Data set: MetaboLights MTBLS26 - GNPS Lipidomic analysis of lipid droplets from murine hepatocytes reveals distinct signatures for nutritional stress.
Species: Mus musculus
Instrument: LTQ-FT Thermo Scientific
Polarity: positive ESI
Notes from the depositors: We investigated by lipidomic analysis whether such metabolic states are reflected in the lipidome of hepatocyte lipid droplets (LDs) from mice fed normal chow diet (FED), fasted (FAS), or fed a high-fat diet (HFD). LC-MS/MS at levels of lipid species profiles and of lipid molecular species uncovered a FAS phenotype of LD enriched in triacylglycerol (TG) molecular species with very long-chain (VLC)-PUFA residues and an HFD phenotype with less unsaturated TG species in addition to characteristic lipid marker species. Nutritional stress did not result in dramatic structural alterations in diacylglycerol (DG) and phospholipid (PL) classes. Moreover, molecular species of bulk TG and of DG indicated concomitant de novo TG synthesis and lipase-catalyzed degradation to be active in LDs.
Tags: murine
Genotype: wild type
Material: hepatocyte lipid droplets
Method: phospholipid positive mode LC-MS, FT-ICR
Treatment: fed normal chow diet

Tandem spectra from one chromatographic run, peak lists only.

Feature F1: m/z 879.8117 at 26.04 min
577.498 12
578.441 67
579.482 100
580.469 90
603.366 6
604.450 36
605.446 73
606.486 63
861.954 7
862.618 43

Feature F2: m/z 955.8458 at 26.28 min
399.443 11
584.545 3
599.182 4
600.770 8
604.502 6
627.776 8
628.682 7
630.636 4
654.475 26
655.771 14
656.475 15
658.620 31
682.592 20
920.592 24
938.687 100

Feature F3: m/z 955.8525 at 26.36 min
259.234 8
315.174 20
346.400 9
506.462 15
600.124 9
628.455 3
631.909 3
653.545 3
654.550 20
655.721 16
657.312 12
728.502 9
938.755 100

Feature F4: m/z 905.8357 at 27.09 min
575.422 12
576.467 15
577.454 56
578.573 59
603.453 35
604.446 48
605.465 84
606.470 100
607.506 9
608.511 12
631.522 58
632.518 68
633.365 2
634.595 3
887.543 10
888.527 34

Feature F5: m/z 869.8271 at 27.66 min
337.406 5
564.404 4
579.609 9
580.480 72
581.553 99
582.557 100
598.776 3

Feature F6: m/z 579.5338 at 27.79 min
139.010 3
151.099 15
153.162 3
165.119 12
178.796 2
235.186 16
253.055 100
271.270 3
311.225 10

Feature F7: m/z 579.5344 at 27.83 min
137.078 13
139.118 3
151.171 11
165.078 9
235.225 19
252.262 3
253.102 100
311.173 9
327.222 2

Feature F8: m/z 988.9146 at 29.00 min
322.091 7
603.054 16
626.273 7
662.872 14
689.455 5
690.772 18
691.742 26
839.145 21
881.584 14
920.619 89
942.455 8
971.821 100

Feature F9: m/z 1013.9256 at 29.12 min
382.455 3
399.091 4
574.545 3
629.584 10
630.322 7
645.593 12
714.409 11
800.510 7
845.364 5
979.085 17
996.804 100

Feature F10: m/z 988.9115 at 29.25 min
604.625 13
621.412 13
661.273 3
691.909 3
906.508 7
920.273 3
942.776 12
954.126 7
971.860 100

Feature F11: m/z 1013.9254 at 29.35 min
345.405 12
658.271 16
687.818 6
702.729 19
713.685 16
714.586 12
716.636 5
741.909 5
996.803 100

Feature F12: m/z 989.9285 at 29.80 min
601.432 8
602.491 16
603.617 22
604.522 13
605.516 17
630.272 5
631.725 5
632.736 5
633.455 17
649.679 11
659.599 11
661.683 15
662.557 8
685.633 8
688.674 19
689.558 58
690.582 63
691.679 18
733.914 6
921.678 8
954.920 16
972.675 100
